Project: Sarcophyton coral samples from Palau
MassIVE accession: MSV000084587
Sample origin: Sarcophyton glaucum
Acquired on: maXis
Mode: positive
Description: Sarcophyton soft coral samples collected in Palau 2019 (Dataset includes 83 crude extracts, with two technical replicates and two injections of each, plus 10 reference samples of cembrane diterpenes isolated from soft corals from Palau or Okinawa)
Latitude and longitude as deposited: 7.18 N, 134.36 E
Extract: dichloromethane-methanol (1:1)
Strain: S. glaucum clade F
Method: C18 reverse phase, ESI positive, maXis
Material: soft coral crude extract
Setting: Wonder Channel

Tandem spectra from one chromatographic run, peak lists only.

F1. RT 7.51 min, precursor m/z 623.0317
large, 30-100%:
477.9856	540.0042	623.0320
medium, 5-30%:
393.9643	413.9717	415.9677	455.9839	475.9908	541.0079	558.0143

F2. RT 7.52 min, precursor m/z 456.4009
large, 30-100%:
85.0004	456.4005
medium, 5-30%:
144.0805	397.3253	398.3276
small, 0-5%:
86.0046	95.0588	123.0929	295.2872	314.3044

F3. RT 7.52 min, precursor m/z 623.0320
large, 30-100%:
540.0043	623.0317
medium, 5-30%:
393.9639	413.9722	415.9671	455.9846	475.9904	477.9863	541.0074	558.0155

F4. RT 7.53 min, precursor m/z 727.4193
large, 30-100%:
397.1924	727.4196
medium, 5-30%:
337.1702	353.2012	398.1967	725.4072
small, 0-5%:
354.2043	357.1921	367.1832	381.2003

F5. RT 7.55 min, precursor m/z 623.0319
large, 30-100%:
540.0045	623.0322
medium, 5-30%:
393.9641	413.9708	415.9682	455.9825	475.9911	477.9862	541.0060	558.0158

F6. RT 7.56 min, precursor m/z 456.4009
large, 30-100%:
85.0010	456.4006
medium, 5-30%:
86.0039	144.0806	397.3211	398.3264
small, 0-5%:
109.0770	123.0934	173.0762	184.0564

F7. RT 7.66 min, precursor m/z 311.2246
large, 30-100%:
182.0952	311.2247
medium, 5-30%:
93.0437	119.0616	149.1095	157.0812	164.0858	172.0722	173.0925	295.1849

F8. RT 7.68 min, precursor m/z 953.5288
large, 30-100%:
953.5281
medium, 5-30%:
651.2990
small, 0-5%:
355.1769	371.1764	639.4026	641.4135	652.3010	705.3472	791.4656	951.5695

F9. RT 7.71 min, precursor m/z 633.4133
large, 30-100%:
357.1960
medium, 5-30%:
339.1848	358.1991	631.5410	633.4109
small, 0-5%:
340.1878	355.1829	359.2017	631.4028	631.4327

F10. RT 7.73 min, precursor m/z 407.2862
large, 30-100%:
98.9581	154.9902
medium, 5-30%:
173.0761	191.0922
small, 0-5%:
71.0539	116.9721	155.9959	157.0825	391.3257	405.2542

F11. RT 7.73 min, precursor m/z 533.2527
large, 30-100%:
339.1843	515.2419	516.2448	533.2526
medium, 5-30%:
340.1863	500.2178	505.2535	517.2543	531.3474
small, 0-5%:
506.2571

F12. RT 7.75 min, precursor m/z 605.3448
large, 30-100%:
251.1515	355.1801	605.3447
medium, 5-30%:
121.0780	252.1550	273.1361	274.1400	353.1651	356.1852	603.3685

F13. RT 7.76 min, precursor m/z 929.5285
large, 30-100%:
929.5280
medium, 5-30%:
653.3154	679.3313
small, 0-5%:
184.0563	491.2591	566.5493	654.3164	680.3363	767.4713	768.4774

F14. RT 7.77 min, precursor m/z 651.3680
large, 30-100%:
337.1688
medium, 5-30%:
203.0902	338.1722	339.1841	355.1801	522.5226	523.5243	649.3838
small, 0-5%:
367.1759	373.2303

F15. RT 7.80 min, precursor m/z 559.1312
large, 30-100%:
556.3524	559.1303
medium, 5-30%:
339.1848	557.3531
small, 0-5%:
223.0484	225.0483	286.9975	355.1802	357.0598	457.2889

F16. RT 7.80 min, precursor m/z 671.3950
large, 30-100%:
339.1848	671.3938
medium, 5-30%:
340.1910	341.1998	353.1996	355.1806	356.1852	357.1960	528.5104	669.4130

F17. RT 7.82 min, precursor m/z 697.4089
large, 30-100%:
697.4093
medium, 5-30%:
353.2006	367.1817	368.1833	639.4005
small, 0-5%:
333.1989	339.1846	354.2024	637.3887	695.3912

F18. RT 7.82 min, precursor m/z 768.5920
large, 30-100%:
184.0556
medium, 5-30%:
185.0592	449.2622	765.4718	766.4771	768.5931
small, 0-5%:
124.9765	339.1843	450.2678	451.2747

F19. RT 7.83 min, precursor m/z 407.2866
large, 30-100%:
98.9579	154.9902
medium, 5-30%:
116.9692	155.9957	339.2073	360.3159
small, 0-5%:
123.0957	173.1122	391.3294	405.2496

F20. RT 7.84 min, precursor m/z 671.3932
large, 30-100%:
339.1845	671.3929
medium, 5-30%:
340.1877	355.1812	356.1843	669.4146
small, 0-5%:
341.1963	353.2006	357.1925	627.4012

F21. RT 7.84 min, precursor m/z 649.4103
large, 30-100%:
203.0901	333.1973	373.2300	522.5215	523.5258
medium, 5-30%:
165.0712	204.0940	301.1687	334.2008	374.2328

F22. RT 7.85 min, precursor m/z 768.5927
large, 30-100%:
184.0556	765.4717
medium, 5-30%:
185.0589	449.2625	450.2672	766.4780	768.5938
small, 0-5%:
124.9768	339.1860	451.2727

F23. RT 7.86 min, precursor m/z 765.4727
large, 30-100%:
184.0555	765.4722
medium, 5-30%:
449.2618	450.2652
small, 0-5%:
124.9765	185.0589	301.2032	339.1847	451.2713	762.4859

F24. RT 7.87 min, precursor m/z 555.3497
large, 30-100%:
555.3485
medium, 5-30%:
381.2900
small, 0-5%:
95.0578	223.0495	225.0283	339.1851	353.1654	355.0632	382.2942	553.3467

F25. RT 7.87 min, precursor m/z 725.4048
large, 30-100%:
367.1806	665.3821	725.4050
medium, 5-30%:
368.1848	381.1947	666.3856
small, 0-5%:
361.2663	369.1971	382.2023	667.3892

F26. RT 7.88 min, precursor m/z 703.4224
large, 30-100%:
179.0894	371.1745	385.2281	389.2028	607.3808	625.3886	626.3885	643.4019	700.4236	701.4448

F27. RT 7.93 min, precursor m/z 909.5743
large, 30-100%:
909.5748
medium, 5-30%:
459.3045	460.3088	501.2441	849.5507	906.5288
small, 0-5%:
850.5529	851.5643	905.5315	907.5432

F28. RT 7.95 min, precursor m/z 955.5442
large, 30-100%:
955.5447
medium, 5-30%:
679.3342
small, 0-5%:
357.1930	371.1761	517.2725	599.3654	653.4155	680.3344	681.3398	793.4872

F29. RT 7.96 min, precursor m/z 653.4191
large, 30-100%:
367.1802	653.4177
medium, 5-30%:
337.1692	339.1838	341.2017	349.1896	353.1640	355.1809	368.1835	651.3971

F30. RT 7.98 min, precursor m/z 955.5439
large, 30-100%:
955.5435
medium, 5-30%:
679.3328
small, 0-5%:
371.1791	541.3691	542.3660	653.3188	654.3165	680.3318	793.4895	953.5739

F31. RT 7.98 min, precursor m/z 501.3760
large, 30-100%:
85.0726	97.0023	485.3313
medium, 5-30%:
69.0029	71.0554	103.0145	145.0286	157.0274	159.0958	499.3580

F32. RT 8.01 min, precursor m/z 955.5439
large, 30-100%:
955.5442
medium, 5-30%:
653.3152
small, 0-5%:
307.2158	347.0897	541.3688	542.3748	654.3164	705.3474	706.3484	793.4887

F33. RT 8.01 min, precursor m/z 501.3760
large, 30-100%:
97.0012	485.3302
medium, 5-30%:
69.0031	85.0743	95.0567	104.9418	115.0151	122.9517	341.1683	499.3563

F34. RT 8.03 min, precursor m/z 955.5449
large, 30-100%:
955.5446
medium, 5-30%:
541.3705	653.3168
small, 0-5%:
371.1819	437.1883	542.3734	625.4229	639.4053	654.3246	705.3416

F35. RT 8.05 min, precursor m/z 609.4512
large, 30-100%:
355.1800	541.3693	542.3729
medium, 5-30%:
159.0968	307.2224	337.1685	341.2041	356.1895	357.1957	607.3955

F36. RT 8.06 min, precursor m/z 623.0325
large, 30-100%:
540.0042	623.0315
medium, 5-30%:
331.9447	339.1840	393.9634	415.9665	455.9834	475.9907	477.9862	558.0161

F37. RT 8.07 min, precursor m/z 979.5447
large, 30-100%:
979.5431
medium, 5-30%:
541.3726	677.3141	705.3540
small, 0-5%:
371.1750	403.2549	975.6324	976.6409	977.5721	977.6224

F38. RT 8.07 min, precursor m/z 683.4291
large, 30-100%:
397.1917	683.4288
medium, 5-30%:
398.1942	681.4246
small, 0-5%:
337.1678	339.1858	381.1953	399.2067	541.3680	623.4072

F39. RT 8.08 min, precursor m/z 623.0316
large, 30-100%:
339.1845	540.0033	623.0321
medium, 5-30%:
393.9647	413.9721	415.9665	455.9830	475.9904	477.9854	558.0152

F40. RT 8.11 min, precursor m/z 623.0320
large, 30-100%:
477.9849	540.0043	623.0321
medium, 5-30%:
339.1853	393.9651	413.9729	415.9659	455.9843	475.9897	558.0156

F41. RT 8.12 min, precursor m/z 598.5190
large, 30-100%:
321.1730	381.1985	397.1918	596.4873
medium, 5-30%:
173.1137	382.2040	398.1942	539.3460	595.4304	596.4236

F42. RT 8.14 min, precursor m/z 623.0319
large, 30-100%:
477.9860	540.0038	558.0156	623.0319
medium, 5-30%:
339.1846	393.9647	413.9701	415.9672	455.9830	475.9896

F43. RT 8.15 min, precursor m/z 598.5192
large, 30-100%:
397.1916	596.4861
medium, 5-30%:
145.0796	157.0831	173.1127	207.1593	309.1992	321.1758	355.1811	595.4265

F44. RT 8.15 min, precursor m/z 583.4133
large, 30-100%:
119.0613	121.0773	143.0638	145.0804	157.0810	159.0969	171.0981	173.1131	183.0990	209.1164

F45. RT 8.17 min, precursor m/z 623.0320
large, 30-100%:
540.0039	623.0313
medium, 5-30%:
339.1852	393.9649	415.9670	455.9834	475.9897	477.9856	541.0067	558.0153

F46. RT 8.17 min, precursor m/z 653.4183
large, 30-100%:
367.1804	653.4180
medium, 5-30%:
368.1837
small, 0-5%:
309.2104	337.1684	339.1861	341.1997	369.1879

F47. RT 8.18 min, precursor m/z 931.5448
large, 30-100%:
931.5455
medium, 5-30%:
566.5502
small, 0-5%:
184.0552	367.1805	567.5509	625.4257	653.4159	679.3354	765.4584	929.5449

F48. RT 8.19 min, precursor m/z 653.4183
large, 30-100%:
367.1807
medium, 5-30%:
368.1839	653.4177
small, 0-5%:
309.2095	339.1859	369.1873

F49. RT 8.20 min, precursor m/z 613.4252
large, 30-100%:
175.1292	179.0884	611.4289	613.4281
medium, 5-30%:
145.0792	151.0916	161.0766	173.1152	231.1251	377.2428

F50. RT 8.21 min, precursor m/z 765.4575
large, 30-100%:
184.0554	765.4575
small, 0-5%:
86.0680	124.9759	185.0583	428.3690	489.2439	490.2455	517.2762	518.2736

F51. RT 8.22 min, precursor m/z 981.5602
large, 30-100%:
981.5592
medium, 5-30%:
679.3315
small, 0-5%:
333.2349	669.4082	680.3356	681.3342	705.3438	706.3503	819.5031	820.5157

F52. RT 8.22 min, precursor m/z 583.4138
large, 30-100%:
119.0612	143.0638	145.0800	157.0809	171.0981	173.1137	183.0982	197.1163	209.1160	221.1164

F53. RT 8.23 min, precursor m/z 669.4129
large, 30-100%:
339.1842	353.2013	528.5126	546.5231	669.4139
medium, 5-30%:
165.0719	262.2420	340.1895	354.2039	547.5264

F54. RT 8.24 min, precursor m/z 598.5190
large, 30-100%:
397.1928
medium, 5-30%:
95.0589	133.0777	159.0961	183.0978	285.2100	398.1941	596.4886
small, 0-5%:
267.1959	595.4226

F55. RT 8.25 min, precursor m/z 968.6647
large, 30-100%:
544.3624	968.6646
medium, 5-30%:
104.0815	545.3647	546.3675	562.3730	563.3780
small, 0-5%:
132.0800	314.0914	623.4090

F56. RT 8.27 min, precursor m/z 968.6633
large, 30-100%:
544.3616	968.6650
medium, 5-30%:
104.0809	314.0891	545.3655	546.3693	562.3732	563.3773
small, 0-5%:
132.0788	315.0916

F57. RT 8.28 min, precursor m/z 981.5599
large, 30-100%:
981.5583
small, 0-5%:
184.0573	307.2176	371.1738	625.4169	653.3116	679.3384	731.3564	732.3659	978.7105

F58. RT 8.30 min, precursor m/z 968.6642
large, 30-100%:
544.3621	968.6637
medium, 5-30%:
104.0810	132.0795	314.0903	545.3666	546.3686	562.3730	563.3760
small, 0-5%:
625.4185

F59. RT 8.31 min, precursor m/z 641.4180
large, 30-100%:
355.1802	641.4187
medium, 5-30%:
262.2415	339.1841	356.1839	500.4781	502.4944	518.4916	520.5057	639.4089

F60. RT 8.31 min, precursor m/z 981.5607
large, 30-100%:
981.5610
medium, 5-30%:
355.1759	371.1755	544.3623	623.4091	625.4246	653.3161	731.3757	978.6719	979.6425
